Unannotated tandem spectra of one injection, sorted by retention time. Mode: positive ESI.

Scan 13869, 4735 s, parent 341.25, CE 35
mz:
325.19
relative abundance:
100

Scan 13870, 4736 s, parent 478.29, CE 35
mz:
337.28, 460.25
relative abundance:
100, 7

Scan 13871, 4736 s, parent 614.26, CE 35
mz:
555.36, 556.41, 596.26, 561.05, 572.34, 597.11, 568.23, 426.35, 239.52, 569.45, 570.55, 573.48, 547.37, 260.95, 442.87, 255.11, 496.89, 384.29, 525.55, 579.38, 297.11, 537.47, 385.88, 541.53, 590.58, 595.22, 530.80, 509.54, 408.41, 383.26, 434.02
relative abundance:
100, 31, 28, 18, 17, 15, 13, 11, 10, 10, 10, 9, 8, 8, 7, 7, 6, 6, 5, 5, 5, 5, 5, 5, 5, 5, 5, 5, 4, 4, 4

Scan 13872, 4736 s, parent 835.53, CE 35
mz:
705.52, 598.16, 612.77, 817.34, 627.14, 659.31, 417.18, 457.20, 792.84, 582.78, 551.46, 637.74, 663.72, 483.14, 647.43, 327.30, 763.23, 791.63, 639.24, 679.35, 775.38, 567.58, 699.66, 401.46, 293.25, 806.84, 553.59, 559.75, 719.18, 715.56, 323.12, 769.47, 799.63, 363.22, 696.24, 688.99
relative abundance:
100, 86, 75, 71, 66, 64, 58, 57, 51, 50, 49, 40, 40, 39, 37, 36, 36, 36, 34, 34, 31, 31, 29, 29, 28, 28, 26, 26, 23, 23, 23, 22, 21, 20, 17, 17

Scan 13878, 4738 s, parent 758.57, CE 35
mz:
712.31, 739.78, 734.70, 740.69, 598.40, 703.76, 655.04, 684.41, 662.10, 746.20, 705.22, 683.51, 586.10, 567.08, 666.10, 554.32, 280.96, 699.31, 291.06, 592.24, 221.34, 502.40, 438.84, 668.07, 236.35, 722.70, 326.58, 402.31, 731.51, 388.43, 400.09, 340.81, 451.41, 539.54, 528.21, 530.48
relative abundance:
100, 48, 37, 34, 30, 30, 28, 28, 24, 22, 20, 18, 18, 17, 17, 16, 16, 16, 16, 14, 13, 12, 12, 12, 12, 12, 11, 10, 10, 9, 9, 9, 8, 8, 8, 7

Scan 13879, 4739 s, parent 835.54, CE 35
mz:
635.40, 720.21, 816.84, 799.61, 625.53, 774.44, 705.73, 731.45, 687.38, 607.43, 539.39, 575.54, 505.29, 440.82, 334.43, 324.13, 730.37, 555.21, 818.07, 464.94, 647.36, 493.23, 596.72, 796.87, 509.42, 357.26, 636.24, 519.35, 497.38, 547.03, 773.61, 501.23, 367.17
relative abundance:
100, 93, 81, 74, 67, 67, 63, 61, 59, 52, 51, 51, 45, 41, 41, 38, 37, 35, 32, 30, 30, 29, 26, 25, 24, 23, 22, 21, 21, 16, 15, 13, 10

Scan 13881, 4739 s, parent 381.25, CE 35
mz:
363.26, 364.34
relative abundance:
100, 10

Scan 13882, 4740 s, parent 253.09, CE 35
mz:
236.11, 152.08, 151.05, 176.03, 210.10, 206.07, 208.09, 239.12, 162.07, 224.15, 218.16, 164.22, 171.92, 226.24, 179.97, 190.17, 253.32, 213.02, 194.13, 166.13, 225.55, 150.40, 188.19, 183.92, 141.95, 160.00, 200.12, 237.11, 128.07
relative abundance:
100, 47, 42, 23, 23, 20, 17, 16, 15, 14, 13, 11, 9, 9, 8, 8, 8, 7, 7, 7, 6, 6, 6, 5, 5, 5, 4, 4, 4

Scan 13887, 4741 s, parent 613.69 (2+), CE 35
mz:
555.48, 556.36, 596.31, 595.37, 581.82, 572.29, 554.71, 597.15, 474.38, 483.31, 931.86, 562.57, 445.53, 568.94, 352.41, 524.76, 321.16, 521.24, 497.30, 528.06, 451.39, 404.85, 471.47, 510.41, 566.33, 326.01, 553.78, 481.48, 439.46, 516.41, 283.04, 467.40, 988.55, 573.60, 473.30, 354.00
relative abundance:
100, 73, 41, 37, 34, 33, 29, 18, 15, 14, 14, 12, 11, 11, 10, 10, 10, 9, 9, 8, 8, 8, 8, 8, 7, 7, 7, 7, 7, 7, 7, 6, 6, 6, 6, 6

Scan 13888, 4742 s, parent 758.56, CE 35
mz:
736.23, 723.31, 404.28, 411.01, 668.20, 595.24, 460.12, 578.30, 463.96, 477.40, 566.51, 611.50, 311.94, 536.28, 267.19, 616.45, 395.17, 739.80, 680.00, 496.60, 270.00, 306.06, 505.15, 520.49, 712.32, 573.00, 619.45, 386.19, 626.63, 322.48, 340.33, 486.36, 503.04, 451.16, 415.12, 642.33
relative abundance:
100, 76, 75, 61, 58, 56, 51, 51, 45, 38, 38, 37, 31, 31, 29, 29, 29, 29, 28, 28, 28, 27, 26, 26, 26, 26, 25, 25, 24, 23, 22, 22, 22, 22, 21, 21

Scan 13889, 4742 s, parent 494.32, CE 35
mz:
476.37, 183.99
relative abundance:
100, 56

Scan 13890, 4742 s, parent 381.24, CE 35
mz:
363.33, 335.20
relative abundance:
100, 4

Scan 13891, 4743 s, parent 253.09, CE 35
mz:
236.02, 151.99, 150.92, 225.92, 206.05, 175.99, 210.04, 162.01, 239.07, 208.05, 218.06, 171.95, 190.14, 194.07, 253.11, 164.04, 180.00, 147.99, 152.97, 163.08, 149.11, 191.92, 237.10, 169.99, 129.85, 187.96, 200.10, 224.22, 122.07, 166.08
relative abundance:
100, 47, 45, 19, 18, 17, 16, 16, 13, 12, 12, 10, 8, 8, 7, 6, 6, 6, 5, 5, 5, 5, 5, 5, 5, 4, 4, 4, 4, 4

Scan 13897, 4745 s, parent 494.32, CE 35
mz:
476.36, 183.99
relative abundance:
100, 43

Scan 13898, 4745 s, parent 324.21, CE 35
mz:
268.16
relative abundance:
100

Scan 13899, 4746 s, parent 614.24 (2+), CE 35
mz:
555.35, 596.69, 556.28, 573.05, 572.25, 540.58, 567.90, 646.70, 571.61, 578.16, 496.28, 525.71, 409.40, 597.60, 590.78, 481.49, 1041.03, 335.68, 468.37, 283.02, 438.08, 543.65, 595.50, 425.01, 249.22, 239.27, 249.94, 501.33, 477.17, 535.39, 216.92, 577.33, 266.88, 349.25, 362.34, 509.21
relative abundance:
100, 45, 26, 24, 23, 18, 18, 17, 13, 13, 13, 12, 12, 12, 10, 10, 9, 9, 8, 8, 7, 7, 7, 7, 7, 7, 6, 6, 6, 6, 5, 5, 5, 5, 5, 5

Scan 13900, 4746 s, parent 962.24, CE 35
mz:
943.44, 509.54, 699.23, 579.84, 429.34, 503.74, 842.14, 620.10, 633.16, 630.53, 771.62, 792.57, 690.50, 770.27, 637.48, 621.43, 571.49, 688.30, 902.49, 671.03, 856.04, 451.38, 411.19
relative abundance:
100, 75, 74, 65, 61, 54, 48, 47, 46, 45, 33, 30, 30, 29, 28, 28, 26, 24, 23, 21, 19, 15, 11

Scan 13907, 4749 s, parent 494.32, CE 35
mz:
476.39, 184.00
relative abundance:
100, 37

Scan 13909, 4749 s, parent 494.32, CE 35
mz:
477.43, 184.07, 476.36, 185.01
relative abundance:
100, 51, 48, 7

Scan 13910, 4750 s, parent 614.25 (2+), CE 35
mz:
555.21, 572.18, 597.33, 556.31, 596.54, 577.69, 312.07, 541.62, 561.60, 573.35, 294.96, 492.66, 545.33, 849.32, 543.76, 297.77, 481.73, 197.15, 595.32, 542.37, 236.07, 497.71, 599.20, 374.07, 389.08, 240.08, 458.46, 513.50, 1143.99, 293.02, 550.09, 483.45, 578.43, 211.10, 486.49, 540.41
relative abundance:
100, 82, 57, 54, 36, 34, 27, 26, 23, 23, 21, 20, 19, 19, 18, 18, 18, 18, 17, 16, 14, 14, 14, 13, 13, 13, 13, 13, 12, 12, 12, 11, 11, 11, 11, 10

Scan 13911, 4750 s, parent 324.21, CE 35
mz:
268.13
relative abundance:
100

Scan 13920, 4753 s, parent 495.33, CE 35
mz:
477.38, 476.37, 183.97, 185.04
relative abundance:
100, 77, 47, 9

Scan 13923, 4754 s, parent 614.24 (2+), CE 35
mz:
555.32, 595.46, 573.31, 572.39, 596.29, 553.51, 551.44, 568.22, 483.68, 237.07, 590.68, 556.16, 381.16, 432.20, 370.32, 526.42, 600.58, 496.44, 571.66, 267.16, 605.06, 211.13, 570.57, 578.75, 495.40, 305.60, 516.31, 279.09, 529.53, 437.52, 425.49, 482.32, 569.40, 541.24, 491.40, 585.64
relative abundance:
100, 64, 36, 32, 30, 29, 29, 29, 29, 21, 19, 19, 19, 18, 18, 18, 17, 17, 16, 16, 15, 15, 15, 14, 14, 14, 13, 13, 13, 12, 12, 12, 12, 11, 11, 11

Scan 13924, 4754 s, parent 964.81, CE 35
mz:
791.10, 668.51, 695.44, 327.42, 928.19, 614.50, 622.14, 275.27, 634.40, 946.28, 772.86, 903.42, 547.29, 923.67, 740.50, 405.98, 380.25, 513.06, 540.22
relative abundance:
100, 63, 50, 44, 42, 41, 40, 38, 36, 36, 32, 26, 24, 21, 19, 15, 14, 13, 13

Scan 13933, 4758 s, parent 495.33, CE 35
mz:
477.39, 476.40, 184.00, 185.08
relative abundance:
100, 90, 59, 8

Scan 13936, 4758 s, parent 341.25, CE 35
mz:
325.22
relative abundance:
100

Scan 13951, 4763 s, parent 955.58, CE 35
mz:
478.07, 645.49, 895.68, 932.31, 891.49, 723.49, 752.45, 337.32, 383.43, 751.02, 765.57, 897.69, 938.28, 894.31, 416.33, 460.24
relative abundance:
100, 21, 18, 16, 9, 9, 8, 8, 8, 8, 8, 7, 7, 6, 5, 5

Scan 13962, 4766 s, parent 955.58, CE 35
mz:
478.27, 460.22, 609.37, 818.20, 936.66, 765.30, 553.28, 619.46, 867.38, 937.66, 409.04, 911.04
relative abundance:
100, 21, 15, 13, 10, 10, 7, 6, 6, 6, 6, 4

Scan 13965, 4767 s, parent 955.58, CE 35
mz:
478.20, 460.39, 479.11, 337.51, 521.37, 338.44, 901.85, 909.94, 571.56, 635.62, 668.23
relative abundance:
100, 26, 25, 22, 15, 14, 9, 9, 9, 6, 5

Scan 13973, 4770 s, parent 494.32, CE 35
mz:
476.39, 183.97
relative abundance:
100, 36

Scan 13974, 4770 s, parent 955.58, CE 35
mz:
478.27, 337.40, 425.16, 509.56, 773.64, 717.23, 893.62, 784.99, 609.54, 936.61, 460.26, 800.59, 483.04, 661.71
relative abundance:
100, 17, 10, 8, 7, 7, 7, 7, 6, 6, 5, 4, 4, 4

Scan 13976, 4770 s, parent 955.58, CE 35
mz:
478.35, 479.23, 781.24, 460.28, 337.50, 461.35, 614.38, 714.35, 689.08
relative abundance:
100, 25, 17, 10, 8, 6, 4, 4, 4

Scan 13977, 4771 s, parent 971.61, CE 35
mz:
692.24, 913.48, 649.01, 897.65, 779.71, 898.48, 314.01, 516.67, 476.55, 539.17, 381.20, 676.04, 549.18, 457.07, 475.25
relative abundance:
100, 80, 74, 56, 54, 47, 45, 37, 33, 32, 29, 26, 25, 24, 14

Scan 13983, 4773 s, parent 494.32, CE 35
mz:
476.38, 184.01
relative abundance:
100, 32

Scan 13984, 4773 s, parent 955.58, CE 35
mz:
478.27, 460.49, 479.22, 337.22, 575.30, 563.47, 617.32
relative abundance:
100, 28, 22, 19, 7, 5, 4

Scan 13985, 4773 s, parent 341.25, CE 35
mz:
325.20
relative abundance:
100

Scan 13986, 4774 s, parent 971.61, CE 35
mz:
953.61, 825.34, 702.70, 591.26, 765.57, 499.57, 542.61, 648.21, 897.38, 971.58, 628.97, 573.57, 937.74, 593.19
relative abundance:
100, 71, 63, 46, 33, 33, 24, 21, 20, 17, 16, 12, 9, 7

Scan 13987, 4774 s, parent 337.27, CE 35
mz:
319.28, 121.01, 134.99, 147.01, 119.00, 263.27, 149.07, 177.11, 301.34, 160.97, 175.04, 163.06, 106.92, 133.06, 189.19, 277.28, 104.95, 108.91, 171.02, 122.95, 245.34, 249.16, 145.08, 279.17, 130.99, 235.24, 261.29, 136.99, 191.22, 203.17, 201.07, 159.05, 185.09, 153.04, 181.17, 187.18
relative abundance:
100, 29, 28, 22, 21, 21, 20, 20, 19, 18, 16, 15, 14, 14, 13, 12, 12, 12, 12, 11, 11, 11, 10, 10, 9, 9, 8, 8, 7, 7, 7, 7, 7, 7, 7, 6

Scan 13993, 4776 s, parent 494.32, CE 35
mz:
476.34, 183.98
relative abundance:
100, 35

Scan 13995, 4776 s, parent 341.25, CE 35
mz:
325.24, 307.22, 328.19
relative abundance:
100, 4, 4

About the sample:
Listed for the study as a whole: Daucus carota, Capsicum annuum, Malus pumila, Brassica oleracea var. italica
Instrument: LTQ-FT (Thermo Fisher Scientific)
This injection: tissue: peeled fruit; isolate: KDRI2022_SE62_KP010; organism: Citrus unshiu
Data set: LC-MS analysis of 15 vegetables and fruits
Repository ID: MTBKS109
